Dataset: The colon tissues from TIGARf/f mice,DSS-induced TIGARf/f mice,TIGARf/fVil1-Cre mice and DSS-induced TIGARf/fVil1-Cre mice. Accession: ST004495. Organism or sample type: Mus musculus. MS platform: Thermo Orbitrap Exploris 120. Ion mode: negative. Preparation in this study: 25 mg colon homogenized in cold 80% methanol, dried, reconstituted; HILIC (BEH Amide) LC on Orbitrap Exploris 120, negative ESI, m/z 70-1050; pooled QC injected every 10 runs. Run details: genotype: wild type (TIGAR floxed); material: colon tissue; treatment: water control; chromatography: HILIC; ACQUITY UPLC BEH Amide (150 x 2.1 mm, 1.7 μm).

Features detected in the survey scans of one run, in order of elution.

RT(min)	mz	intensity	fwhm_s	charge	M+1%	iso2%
5.79	934.0327	1.3e5	2	-	-	-
5.79	272.8831	1.3e5	2	-	-	-
5.79	364.0916	1.1e5	3	-	-	-
5.79	146.0459	5.1e5	2	-	-	-
5.79	433.9743	3.2e5	3	-	-	-
5.79	460.1426	1.7e5	3	-	-	-
5.79	116.0354	1.6e5	2	-	-	-
5.80	418.0001	6.0e5	3	1	10	-
5.80	120.0316	3.8e5	6	-	-	-
5.80	564.9971	3.4e5	1	-	-	-
5.80	387.1073	3.0e5	4	1	18	-
5.80	500.0035	1.5e5	2	-	-	-
5.80	727.9684	1.5e5	1	-	-	-
5.80	705.9856	1.5e5	3	-	-	-
5.80	94.9806	1.2e5	24	-	-	-
5.80	89.0244	8.1e5	1	-	-	-
5.80	116.9285	2.9e5	7	-	-	-
5.80	450.9840	1.2e5	1	-	-	-
5.80	217.0830	1.2e5	2	-	-	-
5.80	211.0013	1.1e5	2	-	-	-
5.81	112.9856	8.8e5	3	-	-	-
5.81	114.0561	7.7e5	2	1	6	-
5.81	224.9589	2.6e5	2	-	-	-
5.81	435.0097	1.5e5	1	-	-	-
5.81	425.1229	1.3e5	3	-	-	-
5.81	112.9225	1.2e5	16	-	-	-
5.81	532.9872	1.2e5	1	-	-	-
5.81	167.8776	2.6e5	24	-	-	-
5.81	341.0832	2.5e5	3	-	-	-
5.81	83.0251	2.3e5	13	-	-	-
5.81	370.0161	1.9e5	2	-	-	-
5.81	288.0136	1.2e5	2	-	-	-
5.82	325.0889	2.8e5	5	1	11	-
5.82	498.3547	2.6e5	4	1	30	-
5.82	221.0307	2.1e5	3	-	-	-
5.82	470.3233	1.4e5	4	1	34	-
5.82	278.0882	1.2e5	3	-	-	-
5.82	204.0779	1.2e5	4	-	-	-
5.82	139.0262	9.1e5	2	1	4	-
5.83	162.9399	1.7e5	11	-	-	-
5.84	120.0316	3.6e5	1	-	-	-
5.84	143.9914	6.2e5	2	-	-	-
5.84	213.0129	5.2e5	2	1	6	-
5.84	210.0384	2.2e5	2	-	-	-
5.84	116.9725	1.8e5	2	-	-	-
5.85	112.9858	6.0e5	2	1	3	-
5.85	141.0096	1.2e5	3	-	-	-
5.87	119.0170	3.4e5	2	-	-	-
5.87	154.9474	2.3e5	14	-	-	-
5.88	143.9914	7.2e5	2	-	-	-
5.88	93.0206	2.3e5	3	-	-	-
5.88	120.0316	3.4e5	3	-	-	-
5.88	116.9286	1.8e5	9	-	-	-
5.89	119.9470	1.7e5	6	-	-	-
5.90	237.0915	3.5e5	2	1	9	-
5.90	119.0170	3.3e5	2	-	-	-
5.90	141.0101	1.2e5	6	-	-	-
5.91	143.9914	7.1e5	2	-	-	-
5.91	120.0316	3.5e5	4	-	-	-
5.92	93.0206	2.0e5	2	-	-	-
5.92	172.9579	2.2e5	14	-	-	-
5.92	232.9247	1.5e5	14	-	-	-
5.93	119.9470	1.8e5	2	-	-	-
5.94	119.0170	3.3e5	4	-	-	-
5.95	141.0102	1.3e5	8	-	-	-
5.95	119.9470	1.6e5	2	-	-	-
5.97	181.0290	1.3e5	2	-	-	-
5.98	72.9931	1.2e5	17	-	-	-
6.01	120.0316	3.6e5	3	-	-	-
6.01	139.0514	4.7e5	2	1	7	-
6.02	116.9286	1.4e5	1	-	-	-
6.03	590.9674	1.1e5	12	-	-	-
6.03	498.3547	5.4e5	1	1	28	-
6.03	470.3233	3.0e5	1	-	-	-
6.03	129.0193	1.8e5	2	-	-	-
6.03	442.2915	1.6e5	1	-	-	-
6.03	672.9707	1.4e5	11	-	-	-
6.03	87.0087	8.1e5	3	-	-	-
6.03	120.0316	4.9e5	9	-	-	-
6.03	754.9736	1.8e5	2	-	-	-
6.03	194.9887	1.5e5	1	-	-	-
6.03	836.9769	1.4e5	1	-	-	-
6.03	495.3806	1.4e5	1	-	-	-
6.03	467.3491	1.2e5	1	-	-	-
6.04	402.9995	7.4e5	5	-	-	-
6.04	93.0206	2.6e5	10	-	-	-
6.04	568.0100	2.1e5	1	-	-	-
6.04	410.9869	4.8e5	6	-	-	-
6.04	813.0152	4.7e5	5	-	-	-
6.04	862.0046	2.1e5	2	-	-	-
6.05	554.0070	6.2e5	6	-	-	-
6.05	362.9808	4.9e5	4	-	-	-
6.05	280.9788	3.5e5	5	-	-	-
6.05	320.9972	3.1e5	6	-	-	-
6.05	709.0209	3.1e5	3	-	-	-
6.05	485.0025	9.8e5	5	-	-	-
6.05	932.0267	6.5e5	3	-	-	-
6.05	783.0252	4.8e5	4	-	-	-
6.05	822.0063	3.5e5	4	-	-	-
6.05	690.9933	3.0e5	5	-	-	-
6.05	591.0249	2.3e5	4	-	-	-
6.05	288.0079	2.3e5	2	-	-	-
6.05	657.9994	2.3e5	5	-	-	-
6.05	809.0219	2.2e5	2	-	-	-
6.06	973.0278	7.1e5	3	-	-	-
6.06	961.5492	7.0e5	3	-	-	-
6.06	891.0243	6.4e5	2	-	-	-
6.06	88.5609	5.8e5	3	-	-	-
6.06	1043.5513	5.3e5	2	2	125	-
6.06	608.9907	4.5e5	4	-	-	-
6.06	70.4492	4.4e5	3	-	-	-
6.06	97.6724	3.5e5	3	-	-	-
6.06	76.2561	3.0e5	1	-	-	-
6.06	879.5471	2.9e5	3	-	-	-
6.06	977.0199	2.6e5	4	-	-	-
6.06	470.0103	2.6e5	3	-	-	-
6.06	96.7574	2.5e5	3	-	-	-
6.06	947.0336	2.4e5	1	-	-	-
6.06	106.7839	2.1e5	2	-	-	-
6.06	452.0143	2.0e5	3	-	-	-
6.06	1014.0294	6.8e5	2	-	-	-
6.06	203.0818	4.8e5	3	-	-	-
6.06	973.5294	3.2e5	2	-	-	-
6.06	82.0034	2.9e5	1	-	-	-
6.06	867.0170	2.6e5	2	-	-	-
6.06	447.0343	2.5e5	4	-	-	-
6.06	370.0103	2.3e5	3	-	-	-
6.06	732.0164	2.2e5	5	-	-	-
6.07	472.0036	7.2e5	6	-	-	-
6.07	545.0147	4.5e5	4	-	-	-
6.07	127.9966	3.3e5	3	-	-	-
6.07	79.5607	3.2e5	3	-	-	-
6.07	1014.5304	2.9e5	3	-	-	-
6.07	908.0192	2.5e5	3	-	-	-
6.07	552.0073	2.4e5	3	-	-	-
6.07	307.9977	7.6e5	6	-	-	-
6.07	116.9725	4.7e5	7	-	-	-
6.07	173.0567	4.6e5	2	-	-	-
6.07	526.9874	4.6e5	4	-	-	-
6.07	891.5258	3.6e5	2	-	-	-
6.07	949.0224	3.6e5	3	-	-	-
6.07	895.0175	3.4e5	4	-	-	-
6.07	990.0206	3.0e5	2	-	-	-
6.07	552.0633	2.8e5	3	-	-	-
6.07	263.0124	2.5e5	6	-	-	-
6.07	791.0252	2.4e5	3	-	-	-
6.07	456.0165	2.3e5	3	-	-	-
6.08	574.9930	1.0e6	5	-	-	-
6.08	225.9944	9.4e5	6	-	-	-
6.08	209.0043	8.9e5	3	-	-	-
6.08	492.9905	6.7e5	4	-	-	-
6.08	509.0214	6.4e5	5	-	-	-
6.08	627.0183	4.6e5	4	-	-	-
6.08	850.0234	4.1e5	3	-	-	-
6.08	718.0118	4.0e5	5	-	-	-
6.08	381.0086	3.9e5	7	-	-	-
6.08	920.5481	3.8e5	3	-	-	-
6.08	196.9943	3.6e5	4	-	-	-
6.08	650.0120	3.6e5	4	1	58	-
6.08	865.0272	3.0e5	3	-	-	-
6.08	444.9844	2.9e5	5	-	-	-
6.08	463.0121	5.1e5	5	-	-	-
6.08	99.0064	3.1e5	7	-	-	-
6.08	84.9907	1.6e5	32	-	-	-
6.09	345.0151	5.6e5	5	-	-	-
6.09	427.0182	4.9e5	5	-	-	-
6.09	283.0284	2.0e5	3	-	-	-
6.09	555.0110	1.6e5	1	-	-	-
6.09	800.0148	1.7e5	2	-	-	-
6.09	832.9833	1.2e5	1	-	-	-
6.10	299.0062	5.1e5	22	-	-	-
6.10	89.0244	5.1e5	3	-	-	-
6.10	390.0002	7.6e5	6	-	-	-
6.10	636.0100	5.1e5	5	-	-	-
6.10	303.0339	1.8e5	2	-	-	-
6.10	918.9792	1.5e5	3	-	-	-
6.11	235.9736	5.6e5	5	-	-	-
6.11	495.3802	1.9e5	3	1	32	-
6.11	98.0248	1.4e5	7	-	-	-
6.11	754.9735	1.8e5	5	-	-	-
6.11	836.9768	1.4e5	3	-	-	-
6.12	672.9708	1.8e5	7	-	-	-
6.12	222.0301	1.5e5	3	-	-	-
6.12	128.0354	1.3e5	3	-	-	-
6.12	111.0200	1.4e5	8	-	-	-
6.12	323.0445	1.3e5	2	-	-	-
6.13	498.3546	7.0e5	3	1	31	-
6.13	89.0244	5.2e5	1	-	-	-
6.13	83.0251	2.4e5	32	-	-	-
6.13	182.0571	2.4e5	2	-	-	-
6.13	396.2176	1.9e5	125	-	-	-
6.13	442.2917	1.9e5	3	1	27	-
6.13	398.1233	1.3e5	2	-	-	-
6.13	470.3234	3.4e5	3	1	26	-
6.13	249.1496	1.6e5	4	-	-	-
6.14	150.0422	2.0e5	4	-	-	-
6.14	89.0244	4.3e5	3	1	4	-
6.15	410.3141	2.8e5	12	-	-	-
6.16	637.4417	1.5e5	2	2	82	-
6.16	187.0976	1.4e5	2	-	-	-
6.19	524.3577	3.7e5	2	2	57	-
6.19	89.0246	3.9e5	2	-	-	-
6.20	102.0561	5.8e5	2	1	5	-
6.20	184.0591	1.9e5	2	-	-	-
6.20	120.0316	3.6e5	2	-	-	-
6.20	158.9391	2.2e5	20	-	-	-
6.21	143.9914	6.8e5	2	-	-	-
6.23	93.0206	2.0e5	4	-	-	-
6.23	116.9285	1.9e5	2	-	-	-
6.23	411.2733	1.5e5	2	2	50	-
6.24	120.0316	3.4e5	1	-	-	-
6.24	119.9470	2.0e5	7	-	-	-
6.24	89.0244	3.8e5	8	-	-	-
6.25	119.9470	1.8e5	1	-	-	-
6.26	119.0170	2.5e5	2	-	-	-
6.28	143.9914	5.9e5	2	-	-	-
6.28	232.9247	1.9e5	18	-	-	-
6.29	116.9286	3.0e5	4	-	-	-
6.30	116.9725	2.1e5	5	-	-	-
6.31	116.9286	3.2e5	3	-	-	-
6.31	119.0170	2.7e5	3	-	-	-
6.32	241.0830	1.9e5	5	1	12	-
6.33	597.3869	7.8e5	2	1	35	7
6.33	143.9914	5.7e5	2	-	-	-
6.34	241.0119	2.3e5	3	1	9	-
6.35	116.9286	3.3e5	1	-	-	-
6.35	143.9915	5.7e5	3	-	-	-
6.35	120.0316	3.5e5	8	-	-	-
6.36	89.0244	3.6e5	3	-	-	-
6.36	119.0170	3.0e5	4	-	-	-
6.37	119.9470	2.1e5	4	-	-	-
6.37	116.9725	1.9e5	3	-	-	-
6.37	695.5075	1.2e5	3	1	42	-
6.38	116.9286	3.1e5	2	-	-	-
6.39	334.0497	1.2e5	2	-	-	-
6.39	170.0435	4.8e5	3	-	-	-
6.39	194.9059	1.7e5	8	-	-	-
6.40	118.9926	1.4e5	12	-	-	-
6.40	120.0316	3.3e5	2	-	-	-
6.41	154.9474	3.5e5	44	-	-	-
6.41	425.1230	1.5e5	5	-	-	-
6.41	447.1194	1.3e5	1	-	-	-
6.41	146.0823	4.1e5	2	1	7	-
6.41	220.1190	1.9e5	2	-	-	-
6.41	129.0192	1.5e5	1	-	-	-
6.41	470.3233	1.1e5	5	1	26	-
6.42	173.0180	5.7e5	3	-	-	-
6.42	469.3393	5.3e5	2	1	30	-
6.42	119.0170	3.5e5	4	-	-	-
6.42	291.1675	2.8e5	2	-	-	-
6.42	93.0207	2.1e5	35	-	-	-
6.42	75.0088	2.0e5	2	-	-	-
6.42	241.0918	5.8e5	3	1	9	-
6.42	306.1308	2.4e5	2	-	-	-
6.42	437.1683	1.8e5	3	1	21	-
6.42	128.0354	1.2e5	3	-	-	-
6.42	131.0350	1.2e5	3	-	-	-
6.42	187.1089	1.1e5	2	-	-	-
6.43	89.0244	8.1e5	3	-	-	-
6.43	299.0876	7.4e5	2	1	8	7
6.43	261.1318	4.2e5	2	-	-	-
6.43	120.0316	3.7e5	2	-	-	-
6.43	545.2526	3.3e5	2	1	21	-
6.43	101.0244	3.2e5	3	-	-	-
6.43	654.3402	2.9e5	1	1	26	-
6.43	676.3220	2.9e5	2	1	32	-
6.43	392.2007	2.8e5	2	-	-	-
6.43	163.0248	2.7e5	3	-	-	-
6.43	197.0292	2.5e5	3	-	-	-
6.43	523.2707	2.4e5	2	1	19	-
6.43	72.9931	2.2e5	3	-	-	-
6.43	265.1031	2.0e5	3	-	-	-
6.43	414.1835	1.9e5	2	-	-	-
6.43	785.4096	1.7e5	1	1	30	-
6.43	73.0295	1.4e5	18	-	-	-
6.43	103.0037	1.4e5	3	-	-	-
6.43	105.0194	1.3e5	3	-	-	-
6.43	253.1445	1.2e5	4	-	-	-
6.43	71.0139	1.2e5	3	-	-	-
6.43	288.0516	2.6e5	3	-	-	-
6.43	567.2349	2.2e5	2	1	19	-
6.43	698.3042	1.9e5	2	1	29	-
6.43	231.0275	1.4e5	3	-	-	-
6.43	807.3915	1.3e5	2	1	34	-
6.43	209.1548	1.2e5	4	-	-	-
6.44	85.0295	7.4e5	2	1	4	-
6.44	213.0171	6.7e5	3	1	6	-
6.44	129.0194	5.1e5	2	-	-	-
6.44	589.2165	4.7e5	3	1	24	-
6.44	201.1245	4.6e5	2	1	11	-
6.44	452.1388	3.5e5	3	1	17	7
6.44	605.1902	2.3e5	3	1	22	9
6.44	290.0882	7.7e5	2	1	12	-
6.44	112.0517	5.4e5	3	-	-	-
6.44	169.8777	2.0e5	131	-	-	-
6.44	498.3548	2.0e5	5	1	36	-
6.44	742.2680	1.8e5	3	1	26	-
6.44	286.1021	1.4e5	1	-	-	-
6.45	188.0207	2.5e5	4	-	-	-
6.45	365.1162	2.0e5	4	-	-	-
6.45	398.1233	1.8e5	5	1	19	-
6.45	518.1682	1.7e5	2	1	18	-
6.45	368.0906	1.4e5	3	-	-	-
6.45	447.1196	1.3e5	2	-	-	-
6.46	376.0710	1.3e5	2	-	-	-
6.46	119.9470	1.2e5	1	-	-	-
6.46	315.0808	1.3e5	3	-	-	-
6.49	116.9285	3.2e5	1	-	-	-
6.50	223.0200	2.9e5	24	1	6	-
6.51	143.9915	4.8e5	4	-	-	-
6.51	116.9725	1.7e5	3	-	-	-
6.52	371.2183	1.6e5	2	1	20	-
6.53	305.0231	3.7e5	23	-	-	-
6.53	387.0257	2.4e5	22	1	13	-
6.54	116.9286	3.0e5	4	-	-	-
6.55	85.0043	8.7e5	24	-	-	-
6.56	74.0247	2.5e5	1	-	-	-
6.56	116.0466	1.3e5	2	-	-	-
6.56	112.0516	1.5e5	1	-	-	-
6.57	116.9286	2.8e5	1	-	-	-
6.59	112.0517	1.5e5	5	-	-	-
6.60	89.0244	3.1e5	6	-	-	-
6.60	119.0170	2.7e5	3	-	-	-
6.60	118.0510	1.3e5	3	-	-	-
6.61	143.9915	5.0e5	6	-	-	-
6.62	116.9286	2.9e5	4	-	-	-
6.63	299.0062	1.9e5	24	-	-	-
6.63	116.9725	1.8e5	6	-	-	-
6.64	143.9915	5.0e5	2	-	-	-
6.65	174.0408	4.3e5	2	1	7	-
6.67	143.9915	4.9e5	2	-	-	-
6.67	112.0516	1.6e5	2	-	-	-
6.68	116.9286	2.9e5	3	-	-	-
6.68	119.0170	2.9e5	4	-	-	-
6.70	89.0244	3.0e5	2	-	-	-
6.70	162.9399	1.3e5	22	-	-	-
6.71	119.0170	2.8e5	1	-	-	-
6.71	74.0248	8.6e5	6	1	3	-
6.71	143.9915	4.8e5	4	1	3	-
6.71	156.0278	1.9e5	6	-	-	-
6.72	102.0561	1.6e5	3	-	-	-
6.73	89.0244	3.0e5	3	-	-	-
6.73	119.0170	2.8e5	1	-	-	-
6.73	119.9470	2.3e5	21	-	-	-
6.73	112.0516	1.4e5	1	-	-	-
6.73	116.9725	1.6e5	4	-	-	-
6.74	116.9286	2.9e5	3	-	-	-
6.74	112.0517	1.4e5	5	-	-	-
6.75	194.9059	1.9e5	23	-	-	-
6.76	119.0170	2.9e5	3	-	-	-
6.76	143.9915	4.7e5	2	-	-	-
6.77	116.9286	3.1e5	3	-	-	-
6.78	161.0455	1.5e5	4	1	9	-
6.79	165.0193	6.5e5	2	1	9	-
6.79	121.0296	3.8e5	3	1	10	-
6.79	134.8947	1.8e5	22	-	-	-
6.81	119.0170	3.1e5	2	-	-	-
6.82	119.9471	1.7e5	2	-	-	-
6.82	210.0537	6.4e5	4	1	7	2
6.82	546.2530	1.8e5	2	1	29	-
6.82	116.9725	1.4e5	3	-	-	-
6.83	228.0643	9.7e5	4	1	6	2
6.83	89.0244	3.1e5	5	-	-	-
6.83	354.1302	1.3e5	7	-	-	-
6.84	84.0455	1.7e5	3	-	-	-
6.85	203.0287	1.7e5	3	-	-	-
6.85	498.3547	1.5e5	6	1	40	-
6.85	737.2260	2.8e5	3	-	-	-
6.85	595.2011	1.6e5	3	-	-	-
6.85	658.1975	1.2e5	3	-	-	-
6.86	655.2226	9.0e5	2	1	21	5
6.86	302.1011	7.3e5	5	1	10	-
6.86	171.0064	4.3e5	3	-	-	-
6.86	152.9959	2.7e5	3	-	-	-
6.86	118.0510	2.6e5	3	-	-	-
6.86	78.9593	2.1e5	3	-	-	-
6.86	832.2980	2.0e5	2	-	-	-
6.86	576.1941	1.8e5	3	1	21	-
6.86	428.1086	1.7e5	2	-	-	-
6.86	78.9578	1.4e5	2	-	-	-
6.86	994.3273	1.3e5	2	-	-	-
6.86	559.2038	1.3e5	2	-	-	-
6.86	203.1036	1.3e5	3	-	-	-
6.86	915.2998	1.2e5	2	-	-	-
6.86	360.1422	1.2e5	2	-	-	-
6.86	89.0244	4.4e5	2	-	-	-
6.86	912.3251	4.4e5	2	1	32	-
6.86	257.0432	3.4e5	2	-	-	-
6.86	168.0431	2.9e5	2	-	-	-
6.86	117.0193	2.8e5	3	-	-	-
6.86	173.0931	2.7e5	2	-	-	-
6.86	833.2973	2.2e5	2	-	-	-
6.86	671.1963	2.1e5	2	1	22	-
6.86	112.0517	1.8e5	6	-	-	-
6.86	414.0930	1.4e5	3	-	-	-
6.86	253.1446	1.3e5	4	-	-	-
6.86	197.0220	1.2e5	3	-	-	-
6.86	105.0194	1.2e5	3	-	-	-
6.87	292.0724	3.2e5	3	-	-	-
6.87	156.9909	2.9e5	72	-	-	-
